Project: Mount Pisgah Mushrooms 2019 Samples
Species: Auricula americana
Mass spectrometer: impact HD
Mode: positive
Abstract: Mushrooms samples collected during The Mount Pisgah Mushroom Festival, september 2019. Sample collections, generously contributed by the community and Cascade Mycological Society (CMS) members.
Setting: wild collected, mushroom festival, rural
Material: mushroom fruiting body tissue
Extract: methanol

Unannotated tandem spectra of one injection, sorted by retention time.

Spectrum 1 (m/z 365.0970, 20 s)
116.0488, 14 / 123.0212, 20 / 129.0321, 16 / 130.0258, 21 / 136.0534, 65 / 147.0218, 19 / 161.0079, 12 / 164.0862, 15 / 165.0347, 62 / 182.0630, 27 / 183.0670, 14 / 185.0200, 13 / 186.0582, 16 / 203.0354, 286 / 204.0403, 24 / 205.0433, 16 / 230.1244, 13 / 265.0627, 33 / 281.1383, 12 / 365.0970, 999

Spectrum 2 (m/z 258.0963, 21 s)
86.0692, 219 / 98.9583, 180 / 104.0819, 715 / 124.0163, 134 / 124.9764, 999 / 166.0426, 123 / 184.0544, 533 / 258.0963, 48

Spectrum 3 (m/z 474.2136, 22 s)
86.0694, 566 / 130.0269, 167 / 132.0789, 999 / 133.0823, 97 / 136.0402, 84

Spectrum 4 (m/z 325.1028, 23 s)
69.0060, 95 / 81.0067, 123 / 85.0011, 999 / 86.0697, 273 / 87.0159, 79 / 97.0024, 434 / 99.0168, 98 / 103.0145, 107 / 109.0042, 196 / 112.0151, 76 / 115.0140, 169 / 117.0311, 108 / 120.0574, 189 / 127.0155, 522 / 128.0208, 67 / 132.0586, 144 / 132.0791, 255 / 136.0403, 132 / 145.0279, 507 / 186.0582, 115 / 264.1104, 135 / 292.1025, 84

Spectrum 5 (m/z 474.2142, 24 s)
86.0695, 585 / 87.0719, 55 / 120.0572, 52 / 130.0275, 55 / 132.0793, 999 / 133.0829, 120 / 136.0400, 244 / 268.0929, 53

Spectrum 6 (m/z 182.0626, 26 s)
77.0106, 58 / 91.0281, 999 / 95.0234, 373 / 103.0283, 46 / 107.0241, 198 / 109.0403, 51 / 112.0140, 121 / 118.0418, 83 / 119.0261, 596 / 120.0285, 87 / 123.0202, 464 / 136.0537, 383 / 147.0211, 62

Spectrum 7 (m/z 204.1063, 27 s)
86.0690, 77 / 88.0105, 53 / 98.0703, 338 / 102.0296, 167 / 116.0450, 66 / 158.0973, 999 / 159.1012, 99

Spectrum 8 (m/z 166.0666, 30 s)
77.0103, 76 / 79.0261, 49 / 91.0278, 104 / 93.0433, 85 / 103.0289, 850 / 104.0320, 49 / 105.0202, 74 / 120.0571, 999 / 121.0609, 85

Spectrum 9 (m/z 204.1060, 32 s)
86.0697, 41 / 88.0118, 58 / 98.0714, 448 / 101.0694, 42 / 102.0298, 166 / 114.0313, 58 / 116.0461, 57 / 158.0971, 999 / 159.1013, 57

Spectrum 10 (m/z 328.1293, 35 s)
105.0435, 121 / 112.0146, 109 / 120.0575, 999 / 127.0158, 97 / 130.0425, 157 / 132.0584, 715 / 143.0354, 172 / 144.0587, 241 / 161.0484, 324 / 162.0704, 211 / 166.0667, 267 / 174.0731, 118 / 178.0691, 115 / 198.0740, 167 / 209.0768, 94 / 210.0725, 122 / 244.0836, 112 / 246.0984, 411 / 264.1105, 938 / 265.1146, 121 / 292.1050, 613 / 310.1165, 307

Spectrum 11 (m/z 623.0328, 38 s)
269.9242, 40 / 287.9341, 47 / 289.9312, 59 / 290.9158, 51 / 291.9260, 44 / 329.9492, 42 / 331.9461, 92 / 351.9511, 79 / 353.9431, 48 / 393.9636, 191 / 395.9585, 41 / 413.9704, 155 / 415.9659, 130 / 455.9828, 209 / 457.9803, 71 / 475.9908, 197 / 477.9861, 364 / 478.9867, 49 / 540.0035, 928 / 541.0073, 87 / 558.0158, 309 / 623.0322, 999

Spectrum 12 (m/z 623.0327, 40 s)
289.9302, 47 / 290.9163, 46 / 291.9291, 46 / 331.9465, 106 / 351.9498, 91 / 353.9484, 38 / 393.9636, 181 / 413.9696, 105 / 415.9647, 131 / 455.9824, 139 / 457.9792, 57 / 475.9918, 227 / 477.9856, 361 / 540.0034, 899 / 541.0100, 89 / 558.0140, 290 / 623.0318, 999

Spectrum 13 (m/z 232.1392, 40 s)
85.0012, 999 / 86.0689, 124 / 88.0140, 63 / 98.9521, 70 / 109.0766, 48 / 116.0454, 52 / 116.0858, 75 / 126.0715, 45 / 128.0473, 57 / 128.9647, 49 / 144.0458, 40 / 169.1160, 44 / 173.0600, 117 / 176.9854, 57 / 184.1144, 419 / 185.1183, 50 / 232.1374, 125

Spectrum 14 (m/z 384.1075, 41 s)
136.0395, 150 / 162.0572, 175 / 188.0379, 149 / 192.0346, 169 / 206.0513, 124 / 234.0492, 149 / 252.0588, 999 / 253.0610, 128

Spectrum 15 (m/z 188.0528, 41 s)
91.0281, 217 / 115.0302, 412 / 116.0364, 117 / 117.0352, 177 / 118.0413, 999 / 119.0443, 63 / 142.0419, 261 / 143.0509, 831 / 144.0587, 295 / 146.0381, 302 / 155.0400, 77 / 170.0403, 113

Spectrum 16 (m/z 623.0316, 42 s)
289.9314, 46 / 311.9374, 37 / 329.9503, 41 / 331.9431, 110 / 351.9507, 76 / 393.9632, 163 / 413.9683, 85 / 415.9661, 120 / 455.9824, 123 / 475.9910, 176 / 477.9854, 291 / 540.0037, 762 / 541.0071, 81 / 558.0137, 263 / 623.0312, 999

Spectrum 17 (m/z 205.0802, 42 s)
91.0275, 72 / 115.0305, 166 / 117.0350, 134 / 118.0413, 999 / 119.0448, 58 / 130.0423, 184 / 132.0573, 341 / 142.0441, 226 / 143.0511, 434 / 144.0586, 382 / 145.0634, 40 / 146.0384, 955 / 147.0418, 64 / 158.0973, 48 / 159.0712, 161 / 170.0396, 165 / 188.0516, 142

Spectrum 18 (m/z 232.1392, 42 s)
69.0419, 56 / 81.0048, 62 / 83.0220, 50 / 84.0538, 52 / 85.0016, 999 / 86.0702, 107 / 88.0122, 88 / 98.9496, 54 / 110.9491, 52 / 116.0401, 78 / 117.0350, 50 / 128.0497, 83 / 144.0823, 90 / 173.0617, 98 / 184.1124, 260 / 232.1387, 91

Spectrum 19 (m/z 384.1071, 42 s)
136.0390, 99 / 162.0576, 172 / 188.0383, 150 / 192.0350, 89 / 206.0511, 75 / 234.0490, 173 / 252.0589, 999 / 253.0612, 108

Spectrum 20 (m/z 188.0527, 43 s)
91.0275, 201 / 115.0306, 290 / 116.0356, 75 / 117.0338, 144 / 118.0416, 999 / 142.0432, 178 / 143.0518, 804 / 144.0259, 40 / 144.0589, 250 / 146.0390, 207 / 147.0409, 44 / 155.0388, 40 / 170.0415, 105

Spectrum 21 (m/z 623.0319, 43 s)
289.9317, 59 / 331.9431, 86 / 333.9394, 45 / 351.9516, 49 / 373.9585, 47 / 393.9641, 150 / 413.9699, 85 / 415.9660, 117 / 455.9822, 154 / 457.9774, 56 / 475.9890, 205 / 477.9851, 329 / 540.0038, 840 / 541.0074, 98 / 558.0154, 250 / 623.0312, 999

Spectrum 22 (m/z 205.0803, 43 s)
91.0274, 87 / 115.0299, 202 / 117.0439, 140 / 118.0413, 999 / 119.0438, 53 / 130.0428, 166 / 132.0584, 224 / 142.0437, 202 / 143.0515, 373 / 144.0588, 382 / 146.0388, 891 / 147.0420, 45 / 155.0401, 43 / 159.0717, 147 / 170.0414, 154 / 188.0517, 118

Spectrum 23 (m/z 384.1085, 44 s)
136.0401, 143 / 162.0567, 254 / 188.0400, 152 / 192.0337, 145 / 206.0513, 123 / 234.0467, 169 / 252.0586, 999 / 253.0611, 78

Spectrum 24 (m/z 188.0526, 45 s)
91.0269, 166 / 115.0297, 363 / 116.0353, 52 / 117.0347, 96 / 118.0416, 999 / 124.0142, 52 / 142.0443, 164 / 143.0513, 617 / 144.0589, 215 / 146.0379, 228 / 155.0407, 73 / 170.0359, 60

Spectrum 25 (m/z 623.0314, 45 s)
289.9313, 48 / 329.9503, 36 / 331.9432, 74 / 351.9508, 63 / 393.9644, 150 / 413.9705, 113 / 415.9654, 78 / 455.9825, 137 / 457.9778, 45 / 475.9884, 148 / 477.9856, 268 / 540.0038, 750 / 541.0103, 85 / 558.0139, 267 / 623.0322, 999

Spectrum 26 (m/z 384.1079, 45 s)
136.0404, 128 / 162.0575, 259 / 188.0390, 198 / 192.0346, 144 / 206.0501, 145 / 234.0467, 181 / 252.0592, 999 / 253.0618, 168

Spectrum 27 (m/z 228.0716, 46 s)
70.0359, 78 / 86.0691, 77 / 87.0155, 49 / 96.0192, 129 / 106.0385, 50 / 110.0699, 49 / 124.0149, 154 / 136.0552, 54 / 152.0480, 283 / 164.0510, 138 / 165.0578, 162 / 182.0623, 999 / 183.0657, 91 / 184.1128, 107

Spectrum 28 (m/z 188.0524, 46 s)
81.0415, 62 / 91.0275, 250 / 115.0298, 390 / 116.0365, 42 / 117.0324, 92 / 118.0411, 999 / 142.0436, 332 / 143.0513, 686 / 144.0581, 302 / 145.0630, 51 / 146.0394, 420 / 170.0418, 132 / 171.0455, 53

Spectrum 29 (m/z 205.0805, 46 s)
91.0271, 59 / 115.0301, 162 / 117.0344, 152 / 118.0410, 999 / 119.0434, 61 / 130.0424, 140 / 132.0586, 253 / 142.0428, 186 / 143.0517, 337 / 144.0585, 425 / 146.0385, 921 / 147.0415, 69 / 155.0393, 51 / 159.0697, 100 / 170.0398, 174 / 188.0509, 142

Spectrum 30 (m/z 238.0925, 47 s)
103.0289, 67 / 105.0447, 236 / 115.0298, 56 / 117.0337, 112 / 119.0492, 73 / 120.0564, 72 / 130.0419, 175 / 132.0579, 999 / 133.0618, 96 / 135.0567, 44 / 192.0847, 322 / 193.0871, 65

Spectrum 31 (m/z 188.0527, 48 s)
91.0281, 337 / 115.0298, 453 / 116.0342, 97 / 117.0334, 150 / 118.0411, 999 / 119.0458, 93 / 132.0585, 63 / 139.0230, 43 / 142.0444, 260 / 143.0512, 599 / 144.0585, 288 / 146.0390, 499 / 147.0425, 65 / 170.0409, 69

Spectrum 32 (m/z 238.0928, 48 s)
103.0287, 56 / 105.0444, 232 / 115.0304, 50 / 117.0328, 143 / 119.0494, 58 / 120.0577, 56 / 130.0419, 131 / 132.0580, 999 / 133.0618, 60 / 135.0573, 46 / 192.0843, 294

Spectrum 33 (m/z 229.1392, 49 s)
69.0404, 77 / 70.0362, 134 / 81.0073, 74 / 85.0012, 183 / 86.0695, 254 / 87.0172, 75 / 88.0114, 84 / 96.0210, 63 / 106.0402, 67 / 116.0472, 193 / 124.0153, 159 / 128.0461, 97 / 142.0655, 77 / 152.0498, 210 / 153.0530, 73 / 164.0499, 256 / 166.1011, 67 / 182.0623, 999 / 183.0676, 201 / 184.1150, 355 / 185.1184, 112 / 210.0569, 65

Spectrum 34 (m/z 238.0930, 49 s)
103.0277, 43 / 105.0444, 239 / 115.0304, 72 / 117.0325, 95 / 119.0498, 43 / 120.0584, 41 / 130.0425, 160 / 132.0581, 999 / 133.0613, 79 / 135.0586, 44 / 192.0836, 281

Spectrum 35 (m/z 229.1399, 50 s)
70.0364, 292 / 84.0539, 49 / 85.0013, 302 / 86.0698, 247 / 87.0188, 70 / 88.0122, 82 / 106.0424, 71 / 116.0473, 273 / 124.0158, 219 / 125.0185, 55 / 128.0474, 52 / 134.0401, 51 / 138.9849, 55 / 142.0657, 76 / 152.0524, 210 / 153.0577, 55 / 164.0537, 112 / 165.0588, 140 / 182.0619, 999 / 183.0670, 123 / 184.1154, 343 / 202.1245, 49

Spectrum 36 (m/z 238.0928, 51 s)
91.0273, 44 / 103.0286, 66 / 105.0448, 278 / 115.0291, 60 / 117.0330, 141 / 119.0491, 83 / 120.0562, 52 / 130.0420, 138 / 132.0581, 999 / 133.0621, 83 / 135.0580, 55 / 192.0834, 321

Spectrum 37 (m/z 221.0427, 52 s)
91.0267, 40 / 107.0348, 192 / 108.0431, 886 / 120.0589, 52 / 159.0583, 111 / 169.0444, 64 / 170.0497, 53 / 185.0639, 797 / 186.0708, 999 / 187.0762, 159 / 221.0425, 240

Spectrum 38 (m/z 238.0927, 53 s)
91.0270, 68 / 103.0285, 80 / 105.0446, 255 / 117.0337, 110 / 119.0493, 74 / 130.0418, 163 / 132.0580, 999 / 133.0610, 77 / 135.0575, 44 / 192.0844, 305

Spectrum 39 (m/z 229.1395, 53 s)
70.0359, 293 / 72.0510, 59 / 84.9995, 57 / 86.0693, 302 / 88.0128, 139 / 97.0212, 77 / 106.0393, 95 / 116.0466, 481 / 116.0822, 71 / 124.0165, 101 / 124.0517, 82 / 126.0309, 60 / 130.9814, 68 / 136.0534, 180 / 152.0500, 280 / 164.0506, 245 / 165.0585, 243 / 173.0599, 58 / 182.0634, 999 / 183.0648, 197 / 184.1147, 466 / 229.1393, 83

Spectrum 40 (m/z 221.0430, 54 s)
84.9320, 50 / 107.0360, 147 / 108.0434, 589 / 146.0500, 44 / 159.0626, 63 / 169.0432, 73 / 170.0534, 52 / 185.0644, 966 / 186.0719, 999 / 187.0734, 125 / 221.0427, 246

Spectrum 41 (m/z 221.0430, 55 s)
80.0219, 62 / 107.0348, 188 / 108.0428, 765 / 159.0583, 53 / 169.0438, 81 / 185.0643, 895 / 186.0709, 999 / 187.0717, 63 / 221.0432, 117

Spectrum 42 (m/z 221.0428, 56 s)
91.0258, 43 / 107.0347, 135 / 108.0434, 751 / 159.0564, 59 / 169.0437, 87 / 170.0511, 80 / 185.0641, 888 / 186.0717, 999 / 187.0761, 67 / 221.0432, 195

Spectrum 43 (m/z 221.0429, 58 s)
107.0352, 246 / 108.0433, 809 / 120.0549, 67 / 159.0594, 99 / 169.0440, 110 / 170.0536, 84 / 185.0635, 890 / 186.0714, 999 / 187.0735, 70 / 221.0420, 240

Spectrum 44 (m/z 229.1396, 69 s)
70.0365, 54 / 86.0683, 67 / 87.0166, 72 / 96.0201, 57 / 116.0460, 220 / 124.0159, 247 / 124.0523, 48 / 148.0554, 45 / 152.0514, 207 / 164.0501, 154 / 165.0571, 119 / 182.0627, 999 / 183.0662, 107

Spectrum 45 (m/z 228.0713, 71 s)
70.0355, 48 / 87.0172, 141 / 96.0198, 47 / 116.0485, 70 / 124.0169, 168 / 137.0273, 45 / 152.0492, 295 / 153.0515, 41 / 164.0508, 175 / 165.0600, 95 / 182.0622, 999 / 183.0648, 89

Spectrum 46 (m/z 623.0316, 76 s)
289.9318, 46 / 331.9446, 114 / 351.9519, 74 / 353.9498, 50 / 373.9597, 46 / 393.9631, 188 / 413.9711, 105 / 415.9657, 103 / 455.9839, 171 / 457.9768, 63 / 475.9891, 204 / 477.9861, 326 / 478.9802, 39 / 540.0030, 954 / 541.0087, 100 / 558.0159, 299 / 623.0310, 999

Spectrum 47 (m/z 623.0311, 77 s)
269.9259, 37 / 289.9308, 57 / 291.9272, 41 / 331.9436, 96 / 351.9511, 72 / 353.9463, 41 / 373.9577, 40 / 393.9634, 148 / 395.9624, 36 / 413.9710, 101 / 415.9646, 111 / 455.9825, 130 / 457.9791, 56 / 475.9892, 163 / 477.9858, 336 / 478.9789, 34 / 540.0032, 794 / 541.0050, 88 / 558.0153, 278 / 623.0313, 999

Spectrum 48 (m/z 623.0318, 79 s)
289.9314, 70 / 331.9438, 96 / 351.9505, 63 / 373.9587, 52 / 393.9642, 157 / 413.9685, 97 / 415.9658, 92 / 455.9833, 165 / 457.9802, 60 / 475.9897, 149 / 477.9847, 323 / 478.9850, 42 / 540.0038, 873 / 541.0092, 90 / 558.0151, 281 / 559.0168, 41 / 623.0313, 999

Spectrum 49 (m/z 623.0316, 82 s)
289.9311, 63 / 290.9161, 44 / 331.9429, 74 / 351.9530, 59 / 353.9475, 59 / 393.9629, 159 / 413.9734, 124 / 415.9652, 117 / 455.9831, 160 / 457.9799, 58 / 475.9869, 175 / 477.9846, 306 / 478.9847, 42 / 540.0035, 842 / 541.0057, 99 / 558.0146, 253 / 623.0323, 999

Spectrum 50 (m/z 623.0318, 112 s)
269.9247, 41 / 289.9318, 61 / 290.9134, 35 / 331.9433, 89 / 333.9410, 41 / 351.9511, 80 / 373.9541, 40 / 393.9633, 160 / 413.9707, 126 / 415.9675, 119 / 455.9828, 157 / 457.9785, 44 / 475.9916, 146 / 477.9859, 300 / 540.0042, 803 / 541.0049, 113 / 558.0155, 253 / 623.0316, 999

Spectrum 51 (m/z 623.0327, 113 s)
290.9168, 39 / 329.9484, 41 / 331.9438, 90 / 351.9509, 85 / 353.9466, 40 / 393.9626, 179 / 413.9722, 129 / 415.9660, 116 / 455.9822, 164 / 457.9795, 57 / 475.9913, 146 / 477.9846, 283 / 478.9808, 43 / 540.0048, 820 / 541.0065, 88 / 558.0154, 271 / 623.0313, 999

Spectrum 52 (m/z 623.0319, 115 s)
125.9675, 41 / 289.9325, 55 / 329.9471, 36 / 331.9436, 83 / 351.9510, 63 / 353.9464, 45 / 393.9636, 182 / 413.9688, 114 / 415.9659, 98 / 455.9832, 163 / 457.9826, 50 / 475.9882, 162 / 477.9848, 335 / 540.0046, 865 / 541.0049, 91 / 558.0148, 287 / 559.0176, 38 / 623.0313, 999

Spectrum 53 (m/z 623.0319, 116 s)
269.9254, 37 / 289.9320, 57 / 290.9163, 47 / 291.9273, 38 / 331.9450, 92 / 351.9515, 83 / 353.9476, 41 / 393.9622, 141 / 413.9692, 114 / 415.9689, 97 / 455.9816, 140 / 457.9763, 45 / 475.9900, 155 / 477.9850, 351 / 478.9814, 37 / 540.0036, 846 / 541.0081, 84 / 558.0136, 226 / 559.0166, 37 / 623.0320, 999

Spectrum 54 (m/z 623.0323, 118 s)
287.9365, 39 / 289.9312, 58 / 290.9196, 47 / 291.9303, 49 / 331.9441, 94 / 351.9535, 75 / 353.9477, 48 / 393.9630, 187 / 395.9594, 45 / 413.9714, 128 / 415.9659, 135 / 455.9823, 169 / 457.9778, 52 / 475.9908, 176 / 477.9850, 335 / 540.0042, 842 / 541.0090, 107 / 558.0146, 292 / 623.0320, 999

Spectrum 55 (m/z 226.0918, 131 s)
112.0148, 999 / 113.0190, 106 / 130.9797, 48 / 226.0915, 395

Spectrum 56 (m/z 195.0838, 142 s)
91.0274, 234 / 103.0297, 86 / 107.0249, 317 / 107.0591, 78 / 109.0496, 108 / 115.0313, 71 / 116.0358, 124 / 121.0411, 134 / 131.0274, 258 / 131.0624, 159 / 139.0150, 100 / 144.0350, 196 / 145.0424, 128 / 146.0530, 161 / 147.0589, 279 / 149.0736, 80 / 159.0592, 832 / 160.0653, 128 / 162.0484, 58 / 177.0711, 999 / 178.0749, 158 / 195.0835, 188

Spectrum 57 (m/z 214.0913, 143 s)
84.9326, 101 / 105.0436, 61 / 116.0470, 47 / 130.9792, 59 / 141.0564, 72 / 143.0519, 57 / 144.0440, 999 / 145.0492, 125 / 186.0962, 61 / 214.0909, 122

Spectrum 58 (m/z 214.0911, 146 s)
84.9309, 86 / 113.0239, 43 / 116.0470, 100 / 144.0439, 999 / 214.0905, 171

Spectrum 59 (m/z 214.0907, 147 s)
84.9310, 55 / 116.0461, 127 / 126.0674, 50 / 144.0436, 999 / 145.0475, 42 / 214.0909, 168

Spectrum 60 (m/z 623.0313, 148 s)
289.9301, 46 / 331.9431, 84 / 351.9518, 73 / 393.9631, 145 / 413.9704, 109 / 415.9642, 81 / 455.9805, 130 / 457.9798, 40 / 475.9882, 160 / 477.9851, 306 / 478.9910, 59 / 540.0031, 819 / 541.0065, 66 / 558.0159, 229 / 559.0176, 38 / 623.0311, 999

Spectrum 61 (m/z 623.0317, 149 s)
267.9304, 36 / 289.9302, 58 / 329.9472, 36 / 331.9444, 112 / 351.9508, 77 / 352.9376, 36 / 353.9492, 38 / 393.9642, 195 / 413.9701, 95 / 415.9662, 116 / 455.9833, 160 / 457.9782, 52 / 475.9901, 161 / 477.9861, 332 / 540.0044, 865 / 541.0062, 91 / 558.0147, 289 / 623.0320, 999

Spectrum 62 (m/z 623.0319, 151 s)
287.9368, 39 / 289.9318, 54 / 291.9274, 40 / 331.9429, 119 / 351.9514, 83 / 353.9462, 49 / 373.9533, 39 / 393.9638, 166 / 395.9580, 39 / 413.9728, 131 / 415.9663, 126 / 455.9824, 135 / 457.9796, 55 / 475.9895, 181 / 477.9860, 338 / 540.0038, 847 / 541.0081, 92 / 558.0143, 289 / 623.0313, 999

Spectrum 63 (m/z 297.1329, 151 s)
102.0288, 51 / 112.0146, 999 / 112.0870, 53 / 138.0336, 133 / 142.0639, 60 / 165.0826, 102 / 166.0313, 56 / 251.1239, 245 / 252.1293, 47 / 253.1408, 119 / 297.1324, 762
